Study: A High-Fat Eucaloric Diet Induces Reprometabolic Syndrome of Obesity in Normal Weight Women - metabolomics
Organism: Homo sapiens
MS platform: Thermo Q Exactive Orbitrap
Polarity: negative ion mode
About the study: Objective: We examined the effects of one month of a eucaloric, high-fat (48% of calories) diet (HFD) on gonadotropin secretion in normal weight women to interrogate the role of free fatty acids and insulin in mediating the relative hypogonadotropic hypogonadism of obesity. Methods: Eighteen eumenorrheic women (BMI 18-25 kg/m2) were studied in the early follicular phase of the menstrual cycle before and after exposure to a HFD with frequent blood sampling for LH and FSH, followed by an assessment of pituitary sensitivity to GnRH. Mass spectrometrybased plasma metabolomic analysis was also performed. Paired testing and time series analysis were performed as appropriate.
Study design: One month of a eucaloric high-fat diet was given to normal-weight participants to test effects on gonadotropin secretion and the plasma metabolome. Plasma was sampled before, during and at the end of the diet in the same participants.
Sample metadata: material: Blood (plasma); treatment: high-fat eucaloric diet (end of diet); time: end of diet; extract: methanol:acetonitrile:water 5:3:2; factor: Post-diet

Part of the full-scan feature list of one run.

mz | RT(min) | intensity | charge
289.077 | 1.87 | 8.7e4 | -
304.070 | 1.87 | 7.6e4 | -
608.357 | 1.87 | 7.4e4 | -
383.060 | 1.87 | 7.3e4 | -
99.007 | 1.87 | 6.3e4 | -
88.003 | 1.87 | 5.7e4 | -
151.039 | 1.87 | 5.4e4 | -
511.130 | 1.87 | 5.2e4 | -
425.131 | 1.87 | 3.9e5 | -
281.089 | 1.87 | 3.8e5 | -
375.053 | 1.87 | 3.1e5 | -
505.233 | 1.87 | 2.9e5 | -
222.066 | 1.87 | 2.6e5 | -
128.034 | 1.87 | 2.6e5 | -
521.119 | 1.87 | 2.3e5 | 1
91.002 | 1.87 | 2.1e5 | -
71.271 | 1.87 | 1.8e5 | -
381.102 | 1.87 | 1.6e5 | -
271.229 | 1.87 | 1.6e5 | -
209.085 | 1.87 | 1.4e5 | -
324.094 | 1.87 | 1.1e5 | -
167.107 | 1.87 | 1.1e5 | -
517.270 | 1.87 | 1.0e5 | -
282.084 | 1.87 | 9.8e4 | -
223.046 | 1.87 | 9.4e4 | -
571.096 | 1.87 | 9.3e4 | -
263.132 | 1.87 | 8.2e4 | -
781.419 | 1.87 | 8.2e4 | -
113.023 | 1.87 | 7.9e4 | -
66.643 | 1.87 | 7.7e4 | -
449.035 | 1.87 | 7.6e4 | -
118.029 | 1.87 | 7.4e4 | -
156.998 | 1.87 | 7.0e4 | -
122.974 | 1.87 | 7.0e4 | -
303.093 | 1.87 | 6.0e4 | -
397.022 | 1.87 | 5.7e4 | -
291.146 | 1.87 | 5.4e4 | -
465.124 | 1.87 | 5.3e4 | -
101.059 | 1.88 | 2.7e5 | -
76.967 | 1.88 | 2.6e5 | -
595.495 | 1.88 | 2.3e5 | -
182.988 | 1.88 | 1.7e5 | -
389.069 | 1.88 | 1.3e5 | -
219.041 | 1.88 | 1.2e5 | -
135.044 | 1.88 | 1.2e5 | -
269.069 | 1.88 | 1.1e5 | -
329.234 | 1.88 | 7.7e4 | -
794.432 | 1.88 | 7.1e4 | -
276.054 | 1.88 | 3.6e5 | 1
134.957 | 1.88 | 2.2e5 | -
128.003 | 1.88 | 1.6e5 | -
185.154 | 1.88 | 1.6e5 | -
114.935 | 1.88 | 1.1e5 | -
279.049 | 1.88 | 1.0e5 | -
127.039 | 1.88 | 9.7e4 | -
567.350 | 1.88 | 8.7e4 | -
203.057 | 1.88 | 7.7e4 | -
254.151 | 1.88 | 6.8e4 | -
132.899 | 1.88 | 6.1e4 | -
323.078 | 1.88 | 5.4e4 | -
297.066 | 1.89 | 2.7e5 | -
780.416 | 1.89 | 1.8e5 | -
309.062 | 1.89 | 1.5e5 | -
321.174 | 1.89 | 1.3e5 | -
583.382 | 1.89 | 1.3e5 | -
409.236 | 1.89 | 9.5e4 | -
85.028 | 1.89 | 9.2e4 | -
734.412 | 1.89 | 7.3e4 | -
223.020 | 1.89 | 6.5e4 | -
136.990 | 1.89 | 6.4e4 | -
99.044 | 1.89 | 5.2e4 | -
248.080 | 1.89 | 3.6e5 | 2
73.028 | 1.89 | 3.0e5 | -
619.290 | 1.89 | 2.7e5 | 1
595.290 | 1.89 | 2.4e5 | 1
551.254 | 1.89 | 2.2e5 | 1
194.988 | 1.89 | 2.0e5 | -
596.499 | 1.89 | 1.1e5 | -
122.024 | 1.89 | 6.6e4 | -
108.005 | 1.89 | 5.9e4 | -
279.164 | 1.90 | 3.8e5 | -
243.160 | 1.90 | 2.4e5 | -
166.040 | 1.90 | 1.2e5 | -
241.039 | 1.90 | 1.2e5 | -
187.097 | 1.90 | 5.3e4 | -
291.200 | 1.91 | 4.0e5 | 1
136.890 | 1.91 | 3.3e5 | -
211.046 | 1.91 | 2.3e5 | -
569.366 | 1.91 | 1.5e5 | -
135.894 | 1.91 | 1.3e5 | -
223.028 | 1.91 | 1.1e5 | -
526.315 | 1.91 | 1.0e5 | -
636.351 | 1.91 | 8.6e4 | -
379.156 | 1.91 | 7.1e4 | -
360.240 | 1.91 | 5.7e4 | -
374.255 | 1.91 | 5.6e4 | -
100.932 | 1.91 | 3.9e5 | -
138.019 | 1.91 | 2.7e5 | -
134.024 | 1.91 | 2.4e5 | -
608.319 | 1.91 | 2.3e5 | -
